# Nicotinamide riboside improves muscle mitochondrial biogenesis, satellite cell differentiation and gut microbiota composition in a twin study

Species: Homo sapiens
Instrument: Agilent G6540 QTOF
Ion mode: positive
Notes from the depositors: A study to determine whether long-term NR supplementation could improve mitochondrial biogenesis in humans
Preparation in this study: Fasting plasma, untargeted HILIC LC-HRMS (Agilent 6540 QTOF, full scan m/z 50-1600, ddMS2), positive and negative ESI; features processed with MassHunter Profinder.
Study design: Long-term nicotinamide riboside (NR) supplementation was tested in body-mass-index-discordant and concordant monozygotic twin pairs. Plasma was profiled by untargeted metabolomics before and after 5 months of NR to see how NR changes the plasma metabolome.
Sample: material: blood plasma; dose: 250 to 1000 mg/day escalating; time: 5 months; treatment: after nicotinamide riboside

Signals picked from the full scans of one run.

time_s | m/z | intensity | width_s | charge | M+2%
666 | 365.346 | 4.7e2 | 12 | - | -
666 | 172.169 | 4.0e2 | 16 | - | -
667 | 212.146 | 1.4e3 | 18 | - | -
667 | 760.585 | 5.7e2 | 3 | - | -
667 | 279.160 | 5.5e2 | 20 | - | -
667 | 352.314 | 5.2e2 | 6 | - | -
667 | 272.258 | 4.4e2 | 9 | - | -
667 | 92.933 | 4.4e2 | 28 | - | -
667 | 313.326 | 4.1e2 | 12 | - | -
667 | 223.990 | 3.8e2 | 4 | - | -
668 | 557.445 | 8.4e2 | 16 | - | -
668 | 606.382 | 4.1e2 | 4 | - | -
668 | 277.199 | 7.6e2 | 24 | - | -
668 | 251.153 | 5.5e2 | 21 | - | -
668 | 356.316 | 5.2e2 | 18 | - | -
668 | 289.290 | 4.5e2 | 4 | - | -
668 | 311.185 | 4.4e2 | 7 | - | -
668 | 369.349 | 4.2e2 | 5 | - | -
668 | 107.070 | 4.1e2 | 20 | - | -
669 | 300.201 | 7.5e2 | 5 | - | -
669 | 149.023 | 6.6e2 | 20 | - | -
669 | 528.439 | 4.9e2 | 20 | - | -
669 | 216.198 | 3.9e2 | 7 | - | -
669 | 341.130 | 3.7e2 | 5 | - | -
670 | 226.122 | 5.9e2 | 6 | - | -
670 | 223.218 | 4.9e2 | 5 | - | -
670 | 147.091 | 4.1e2 | 10 | - | -
670 | 164.143 | 3.7e2 | 13 | - | -
670 | 372.271 | 4.8e2 | 5 | - | -
671 | 213.196 | 6.3e2 | 11 | - | -
671 | 283.175 | 5.3e2 | 11 | - | -
671 | 262.254 | 5.3e2 | 12 | - | -
671 | 206.189 | 5.0e2 | 11 | - | -
671 | 466.373 | 4.3e2 | 10 | - | -
671 | 133.086 | 3.9e2 | 8 | - | -
671 | 367.374 | 3.7e2 | 7 | - | -
672 | 227.175 | 1.3e3 | 12 | - | -
672 | 454.372 | 6.8e2 | 10 | - | -
672 | 218.077 | 5.2e2 | 6 | - | -
672 | 629.502 | 4.6e2 | 20 | - | -
672 | 498.403 | 4.3e2 | 6 | - | -
672 | 153.137 | 5.0e2 | 6 | - | -
672 | 426.364 | 4.9e2 | 9 | - | -
672 | 169.086 | 4.8e2 | 15 | - | -
672 | 563.460 | 4.0e2 | 4 | - | -
672 | 280.262 | 3.9e2 | 5 | - | -
672 | 170.117 | 3.7e2 | 10 | - | -
673 | 245.193 | 6.2e2 | 7 | - | -
673 | 440.373 | 5.4e2 | 11 | - | -
673 | 138.100 | 4.2e2 | 12 | - | -
674 | 152.117 | 7.2e2 | 18 | - | -
674 | 193.157 | 4.4e2 | 7 | - | -
674 | 268.229 | 3.7e2 | 8 | - | -
675 | 256.263 | 9.4e2 | 4 | - | -
675 | 213.145 | 7.3e2 | 10 | - | -
675 | 365.345 | 6.3e2 | 23 | - | -
675 | 211.085 | 4.3e2 | 5 | - | -
675 | 470.390 | 4.2e2 | 6 | - | -
675 | 806.569 | 4.8e2 | 17 | - | -
675 | 237.171 | 4.5e2 | 6 | - | -
676 | 239.150 | 1.4e3 | 25 | - | -
676 | 392.286 | 6.6e2 | 4 | - | -
676 | 665.459 | 5.7e2 | 24 | - | -
676 | 283.281 | 4.0e2 | 15 | - | -
676 | 199.131 | 1.2e3 | 12 | - | -
676 | 410.347 | 7.2e2 | 16 | - | -
676 | 251.185 | 6.6e2 | 17 | - | -
676 | 251.155 | 4.9e2 | 5 | - | -
676 | 178.123 | 3.8e2 | 5 | - | -
677 | 372.347 | 6.1e2 | 17 | - | -
677 | 224.129 | 5.4e2 | 18 | - | -
677 | 542.425 | 5.0e2 | 24 | - | -
678 | 326.207 | 6.8e2 | 6 | - | -
678 | 396.353 | 5.4e2 | 3 | - | -
678 | 172.098 | 5.2e2 | 6 | - | -
678 | 440.383 | 4.3e2 | 8 | - | -
678 | 227.210 | 4.1e2 | 7 | - | -
678 | 195.149 | 9.9e2 | 14 | - | -
678 | 366.372 | 9.4e2 | 26 | - | -
678 | 262.254 | 8.6e2 | 11 | - | -
678 | 110.060 | 4.9e2 | 13 | - | -
678 | 421.353 | 4.2e2 | 10 | - | -
678 | 223.988 | 4.0e2 | 7 | - | -
678 | 528.432 | 3.7e2 | 3 | - | -
679 | 309.297 | 7.3e2 | 18 | - | -
679 | 147.983 | 6.3e2 | 19 | - | -
679 | 344.229 | 4.5e2 | 23 | - | -
679 | 716.551 | 4.0e2 | 28 | - | -
679 | 169.086 | 7.9e2 | 7 | - | -
679 | 214.181 | 7.7e2 | 24 | - | -
679 | 462.320 | 6.8e2 | 25 | - | -
679 | 109.100 | 5.0e2 | 9 | - | -
679 | 166.087 | 4.4e2 | 4 | - | -
679 | 542.435 | 4.1e2 | 5 | - | -
680 | 309.227 | 3.7e2 | 2 | - | -
681 | 758.569 | 7.5e2 | 12 | 1 | -
681 | 760.580 | 4.7e2 | 17 | - | -
681 | 323.288 | 4.0e2 | 10 | - | -
681 | 367.377 | 3.8e2 | 6 | - | -
681 | 131.081 | 3.8e2 | 6 | - | -
681 | 218.079 | 7.2e2 | 4 | - | -
681 | 230.174 | 5.5e2 | 15 | - | -
681 | 123.055 | 5.3e2 | 23 | - | -
681 | 279.161 | 4.9e2 | 11 | - | -
681 | 255.206 | 4.6e2 | 9 | - | -
681 | 782.569 | 4.2e2 | 20 | - | -
681 | 294.254 | 3.7e2 | 7 | - | -
682 | 283.175 | 5.9e2 | 7 | - | -
682 | 364.308 | 5.3e2 | 4 | - | -
682 | 369.348 | 4.4e2 | 9 | - | -
683 | 319.286 | 6.8e2 | 9 | - | -
683 | 134.096 | 6.1e2 | 19 | - | -
683 | 408.332 | 4.7e2 | 17 | - | -
683 | 432.281 | 4.3e2 | 10 | - | -
683 | 645.494 | 4.0e2 | 8 | - | -
683 | 235.132 | 6.3e2 | 3 | - | -
683 | 223.217 | 4.4e2 | 19 | - | -
683 | 558.446 | 4.4e2 | 5 | - | -
683 | 256.227 | 4.4e2 | 18 | - | -
684 | 133.076 | 6.1e2 | 31 | - | -
684 | 454.380 | 6.0e2 | 6 | - | -
684 | 216.160 | 4.3e2 | 8 | - | -
684 | 313.327 | 8.0e2 | 8 | - | -
684 | 422.348 | 7.0e2 | 29 | - | -
684 | 211.170 | 4.7e2 | 5 | - | -
685 | 227.169 | 1.5e3 | 4 | - | -
685 | 309.299 | 8.3e2 | 6 | - | -
685 | 297.241 | 6.3e2 | 15 | - | -
685 | 290.286 | 5.6e2 | 20 | - | -
685 | 181.169 | 5.4e2 | 32 | - | -
685 | 171.104 | 4.9e2 | 6 | - | -
685 | 508.547 | 4.8e2 | 9 | - | -
685 | 147.055 | 4.7e2 | 3 | - | -
686 | 251.155 | 7.7e2 | 9 | - | -
686 | 209.163 | 5.8e2 | 6 | - | -
686 | 585.474 | 7.5e2 | 23 | - | -
686 | 396.357 | 4.4e2 | 12 | - | -
686 | 156.138 | 4.3e2 | 6 | - | -
686 | 228.228 | 3.9e2 | 8 | - | -
687 | 125.090 | 1.0e3 | 45 | - | -
687 | 213.141 | 6.4e2 | 7 | - | -
687 | 198.186 | 5.1e2 | 10 | - | -
687 | 153.138 | 5.0e2 | 6 | - | -
687 | 392.285 | 4.0e2 | 5 | - | -
687 | 157.133 | 7.3e2 | 10 | - | -
687 | 199.180 | 6.8e2 | 7 | - | -
687 | 243.136 | 6.4e2 | 6 | - | -
687 | 392.340 | 3.9e2 | 5 | - | -
687 | 169.129 | 3.8e2 | 3 | - | -
687 | 244.262 | 3.7e2 | 3 | - | -
688 | 227.172 | 1.7e3 | 31 | - | -
688 | 322.285 | 1.0e3 | 13 | - | -
688 | 139.050 | 9.9e2 | 12 | - | -
688 | 242.219 | 4.3e2 | 3 | - | -
688 | 171.100 | 4.2e2 | 5 | - | -
689 | 484.401 | 6.1e2 | 7 | - | -
689 | 272.258 | 5.0e2 | 17 | - | -
689 | 153.099 | 4.3e2 | 7 | - | -
689 | 337.326 | 1.0e3 | 35 | - | -
689 | 710.206 | 8.6e2 | 23 | - | -
689 | 216.196 | 5.4e2 | 20 | - | -
689 | 223.987 | 5.2e2 | 2 | - | -
690 | 385.350 | 1.0e3 | 39 | - | -
690 | 196.126 | 4.8e2 | 3 | - | -
690 | 174.127 | 4.4e2 | 6 | - | -
690 | 235.132 | 3.9e2 | 5 | - | -
690 | 318.025 | 3.8e2 | 23 | - | -
690 | 409.371 | 1.0e3 | 53 | - | -
690 | 200.165 | 7.2e2 | 27 | - | -
690 | 138.103 | 6.4e2 | 5 | - | -
690 | 356.318 | 5.3e2 | 16 | - | -
690 | 356.077 | 4.5e2 | 48 | - | -
691 | 396.331 | 4.6e2 | 5 | - | -
691 | 166.122 | 4.2e2 | 15 | - | -
692 | 111.055 | 6.5e2 | 27 | - | -
692 | 172.097 | 4.7e2 | 25 | - | -
692 | 211.143 | 3.9e2 | 9 | - | -
692 | 319.285 | 5.7e2 | 11 | - | -
693 | 172.170 | 6.7e2 | 4 | - | -
693 | 429.340 | 6.7e2 | 16 | - | -
693 | 367.375 | 5.9e2 | 7 | - | -
693 | 327.201 | 5.4e2 | 12 | - | -
693 | 566.569 | 5.2e2 | 9 | - | -
693 | 252.123 | 3.7e2 | 3 | - | -
694 | 213.145 | 7.6e2 | 4 | - | -
694 | 372.274 | 7.6e2 | 40 | - | -
694 | 92.933 | 5.4e2 | 21 | - | -
694 | 369.344 | 4.8e2 | 7 | - | -
694 | 392.289 | 4.2e2 | 25 | - | -
694 | 382.334 | 3.7e2 | 7 | - | -
694 | 243.206 | 8.2e2 | 9 | - | -
694 | 325.202 | 7.9e2 | 27 | - | -
694 | 484.410 | 6.8e2 | 16 | - | -
694 | 372.350 | 5.2e2 | 12 | - | -
694 | 498.396 | 4.6e2 | 9 | - | -
694 | 288.255 | 4.5e2 | 11 | - | -
695 | 226.122 | 5.2e2 | 13 | - | -
695 | 107.070 | 4.5e2 | 7 | - | -
695 | 172.133 | 4.4e2 | 35 | - | -
695 | 416.144 | 3.7e2 | 5 | - | -
